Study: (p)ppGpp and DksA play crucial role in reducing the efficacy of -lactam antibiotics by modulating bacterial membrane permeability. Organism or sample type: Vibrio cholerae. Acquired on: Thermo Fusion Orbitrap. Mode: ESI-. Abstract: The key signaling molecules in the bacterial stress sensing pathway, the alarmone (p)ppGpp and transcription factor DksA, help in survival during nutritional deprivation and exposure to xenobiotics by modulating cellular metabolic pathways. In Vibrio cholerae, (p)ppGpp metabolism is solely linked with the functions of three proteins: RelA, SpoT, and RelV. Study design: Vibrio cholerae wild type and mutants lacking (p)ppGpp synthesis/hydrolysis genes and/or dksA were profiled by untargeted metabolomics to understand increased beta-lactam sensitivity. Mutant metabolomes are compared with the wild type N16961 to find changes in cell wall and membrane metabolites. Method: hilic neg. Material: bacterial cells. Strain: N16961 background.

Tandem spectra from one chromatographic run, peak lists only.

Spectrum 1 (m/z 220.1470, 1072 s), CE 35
{"mz_array": [59.0134,64.0778,88.9509,148.0526,166.9832,205.1229,220.1465], "intensity_array": [329,153,159,229,252,525,999]}

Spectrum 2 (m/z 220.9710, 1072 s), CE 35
{"mz_array": [59.0134,59.8954,106.0759,121.0256,121.9524,131.1317,184.1069], "intensity_array": [999,616,618,584,615,604,637]}

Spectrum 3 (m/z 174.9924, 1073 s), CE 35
{"mz_array": [53.9884,59.0135,102.9630,114.8652], "intensity_array": [197,999,174,191]}

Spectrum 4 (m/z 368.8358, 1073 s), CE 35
{"mz_array": [75.0380,81.0754,97.9706,362.3023], "intensity_array": [845,999,928,949]}

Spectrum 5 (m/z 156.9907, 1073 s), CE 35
{"mz_array": [59.0135], "intensity_array": [999]}

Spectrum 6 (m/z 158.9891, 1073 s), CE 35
{"mz_array": [59.0135], "intensity_array": [999]}

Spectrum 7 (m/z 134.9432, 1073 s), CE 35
{"mz_array": [58.0389,59.0134,99.9252], "intensity_array": [441,999,706]}

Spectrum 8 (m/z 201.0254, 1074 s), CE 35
{"mz_array": [59.0135,68.0581,70.0423,93.8643,176.9361], "intensity_array": [999,134,138,138,162]}

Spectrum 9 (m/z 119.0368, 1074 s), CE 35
{"mz_array": [59.0135], "intensity_array": [999]}

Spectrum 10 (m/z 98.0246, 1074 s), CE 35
{"mz_array": [63.5766,63.9793,70.9086,82.6955,86.0270], "intensity_array": [864,842,999,835,861]}

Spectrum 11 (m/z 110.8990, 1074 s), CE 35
{"mz_array": [53.7077,54.7325,55.7717,59.7142,64.4149,83.8067,97.5614], "intensity_array": [775,850,822,890,875,874,999]}

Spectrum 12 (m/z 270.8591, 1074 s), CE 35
{"mz_array": [51.5177,66.5113,98.5444,145.3884,165.6519,175.4562], "intensity_array": [839,999,815,897,717,756]}

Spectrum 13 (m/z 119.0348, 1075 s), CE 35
{"mz_array": [59.0135], "intensity_array": [999]}

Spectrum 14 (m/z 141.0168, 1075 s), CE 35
{"mz_array": [59.0135], "intensity_array": [999]}

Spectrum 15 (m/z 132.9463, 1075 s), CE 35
{"mz_array": [52.3429,59.0135,62.5993,62.9504,70.7202,88.5767,107.7111,113.5308,115.0029], "intensity_array": [170,999,178,146,159,176,169,166,254]}

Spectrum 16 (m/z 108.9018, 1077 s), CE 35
{"mz_array": [53.2545,53.8247,60.6499,64.6932,64.7923,69.6512,74.2222,74.7563,75.9983,84.2527,98.6350], "intensity_array": [999,799,867,765,679,694,723,867,851,789,948]}

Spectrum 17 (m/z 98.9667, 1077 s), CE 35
{"mz_array": [51.2958,51.3715,60.9926,84.2964,93.8018], "intensity_array": [260,364,999,277,321]}

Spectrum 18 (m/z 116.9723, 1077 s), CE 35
{"mz_array": [59.0134,73.0291,75.0082,104.8581], "intensity_array": [999,693,729,352]}

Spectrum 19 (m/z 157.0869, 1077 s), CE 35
{"mz_array": [59.0135], "intensity_array": [999]}

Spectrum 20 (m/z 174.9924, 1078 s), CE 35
{"mz_array": [59.0133,80.0029,114.1078,126.9336], "intensity_array": [999,228,256,253]}

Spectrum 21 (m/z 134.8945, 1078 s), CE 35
{"mz_array": [55.9761,59.0135,63.0632,107.0354,134.8941], "intensity_array": [296,698,326,368,999]}

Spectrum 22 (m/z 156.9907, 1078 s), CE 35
{"mz_array": [59.0135], "intensity_array": [999]}

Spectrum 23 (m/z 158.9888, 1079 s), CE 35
{"mz_array": [59.0135,61.0176], "intensity_array": [999,68]}

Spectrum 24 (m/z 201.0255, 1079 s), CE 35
{"mz_array": [50.0604,59.0135,69.0903,195.1738], "intensity_array": [121,999,122,148]}

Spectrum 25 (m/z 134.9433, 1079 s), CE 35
{"mz_array": [59.0134,60.0229,78.0773,89.8912,99.9251], "intensity_array": [999,509,561,550,676]}

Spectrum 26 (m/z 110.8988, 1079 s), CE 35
{"mz_array": [56.5186,58.2756,62.3265,66.1599,83.3851,92.5085,96.6281,99.0902], "intensity_array": [999,815,838,818,863,841,959,820]}

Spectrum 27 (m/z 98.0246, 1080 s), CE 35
{"mz_array": [51.4114,54.4707,60.5558,63.2029,72.5451,75.7203,86.1437], "intensity_array": [942,882,999,861,863,899,901]}

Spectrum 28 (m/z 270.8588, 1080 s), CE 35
{"mz_array": [59.0134,60.0088,86.0963,127.8860], "intensity_array": [999,698,795,649]}

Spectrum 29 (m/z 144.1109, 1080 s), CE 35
{"mz_array": [51.0076,60.0167,61.9879,95.1122], "intensity_array": [626,713,999,640]}

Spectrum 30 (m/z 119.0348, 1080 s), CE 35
{"mz_array": [59.0135], "intensity_array": [999]}

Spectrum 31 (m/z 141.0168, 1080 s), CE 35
{"mz_array": [59.0135], "intensity_array": [999]}

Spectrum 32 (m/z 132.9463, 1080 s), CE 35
{"mz_array": [51.1673,52.7459,57.2038,59.0135,64.2233,76.7396], "intensity_array": [132,129,130,999,121,136]}

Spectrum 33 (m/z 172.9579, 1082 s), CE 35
{"mz_array": [59.0134,120.9925,150.0040,154.9467], "intensity_array": [419,360,653,999]}

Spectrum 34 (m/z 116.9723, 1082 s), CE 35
{"mz_array": [51.2802,51.5809,59.0134,73.0291,80.2831,91.7119,99.9252], "intensity_array": [347,307,999,500,311,284,568]}

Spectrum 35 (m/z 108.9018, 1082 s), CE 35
{"mz_array": [61.4368,61.4388,64.6218,73.7896,91.1775,97.3676], "intensity_array": [999,999,905,894,889,979]}

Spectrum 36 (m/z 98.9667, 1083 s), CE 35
{"mz_array": [54.5344,59.0132,59.6574,60.8321,60.9926,63.1792,64.7403,69.4041,79.2891,82.5869,95.2620], "intensity_array": [220,256,229,228,999,218,230,215,210,253,229]}

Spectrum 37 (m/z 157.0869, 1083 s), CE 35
{"mz_array": [59.0135], "intensity_array": [999]}

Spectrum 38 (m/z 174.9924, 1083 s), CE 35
{"mz_array": [59.0134,72.8766,79.9951,81.9452,92.9490,142.9473], "intensity_array": [999,210,252,212,207,222]}

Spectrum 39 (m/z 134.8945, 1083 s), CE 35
{"mz_array": [59.0134,107.0359,134.8940], "intensity_array": [779,329,999]}

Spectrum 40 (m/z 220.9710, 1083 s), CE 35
{"mz_array": [54.0750,59.0134,73.0287,77.0629,85.9786,126.0605,166.9834,205.1227], "intensity_array": [399,999,549,437,441,442,918,624]}

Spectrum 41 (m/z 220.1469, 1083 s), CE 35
{"mz_array": [59.0133,117.9545,128.0404,148.0527,172.8027,205.1228,220.1460], "intensity_array": [237,194,174,255,195,199,999]}

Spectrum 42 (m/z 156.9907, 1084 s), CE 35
{"mz_array": [59.0135], "intensity_array": [999]}

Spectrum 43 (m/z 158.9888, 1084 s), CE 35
{"mz_array": [59.0135,60.0167,61.0176], "intensity_array": [999,40,54]}

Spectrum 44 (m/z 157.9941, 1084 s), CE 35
{"mz_array": [59.0135,60.0168], "intensity_array": [999,272]}

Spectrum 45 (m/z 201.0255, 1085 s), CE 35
{"mz_array": [54.9993,59.0135,80.9225,89.1120,108.9730], "intensity_array": [139,999,126,120,134]}

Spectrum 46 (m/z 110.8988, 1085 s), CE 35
{"mz_array": [89.9656,95.1131,109.0782], "intensity_array": [961,995,999]}

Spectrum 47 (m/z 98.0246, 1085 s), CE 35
{"mz_array": [55.9318,84.8818,85.0053,98.0243], "intensity_array": [898,737,769,999]}

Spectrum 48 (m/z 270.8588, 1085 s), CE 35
{"mz_array": [80.0991,81.0221,81.0991,149.9709], "intensity_array": [999,941,976,964]}

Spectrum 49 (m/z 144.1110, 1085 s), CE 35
{"mz_array": [58.1601,61.9436,64.8200,66.2024,70.1571,71.2767,75.5619,88.3586,92.1666,100.5638], "intensity_array": [740,821,737,722,779,801,833,999,924,852]}

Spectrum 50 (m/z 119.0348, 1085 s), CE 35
{"mz_array": [59.0135], "intensity_array": [999]}

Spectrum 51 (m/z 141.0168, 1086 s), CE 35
{"mz_array": [59.0135], "intensity_array": [999]}

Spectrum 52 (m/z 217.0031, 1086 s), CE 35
{"mz_array": [59.0135,74.4868,79.4075,112.4936,126.5980,158.7854,173.5440,174.9917,217.0024], "intensity_array": [999,51,51,52,51,53,203,158,69]}

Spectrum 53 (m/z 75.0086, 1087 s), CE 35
{"mz_array": [67.3637,69.7260,73.0238,75.0083], "intensity_array": [306,342,263,999]}

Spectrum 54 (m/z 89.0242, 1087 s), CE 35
{"mz_array": [52.4417,55.9371,56.6123,56.8377,57.8553,62.8217,67.7409,76.2924,82.2409,89.0238], "intensity_array": [411,416,387,387,457,404,377,352,473,999]}

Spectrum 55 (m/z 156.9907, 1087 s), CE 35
{"mz_array": [59.0135], "intensity_array": [999]}

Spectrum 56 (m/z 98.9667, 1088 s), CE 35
{"mz_array": [52.0582,59.0134,59.0511,60.9926,66.0577,69.0388,74.9243,84.0989], "intensity_array": [300,391,276,999,333,343,332,278]}

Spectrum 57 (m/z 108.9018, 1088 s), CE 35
{"mz_array": [52.1668,63.0093,76.1569,82.3720], "intensity_array": [921,999,972,892]}

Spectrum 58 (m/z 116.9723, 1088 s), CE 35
{"mz_array": [59.0134,63.2825,66.3652,67.5661,70.5082,71.5842,73.0290,79.4805,82.7819,99.9252], "intensity_array": [999,321,338,349,344,314,801,333,334,439]}

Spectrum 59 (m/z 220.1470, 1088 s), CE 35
{"mz_array": [59.0134,61.0334,62.9810,96.1139,148.0525,161.9641,166.9832,179.8777,211.2569,220.1462], "intensity_array": [280,187,196,200,238,179,258,209,230,999]}

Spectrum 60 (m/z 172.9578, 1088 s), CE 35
{"mz_array": [50.9433,51.0927,59.8661,68.3802,71.1871,73.8432,94.6010,102.6635,130.8462,139.4500,154.9471], "intensity_array": [462,439,392,477,425,462,439,478,484,519,999]}
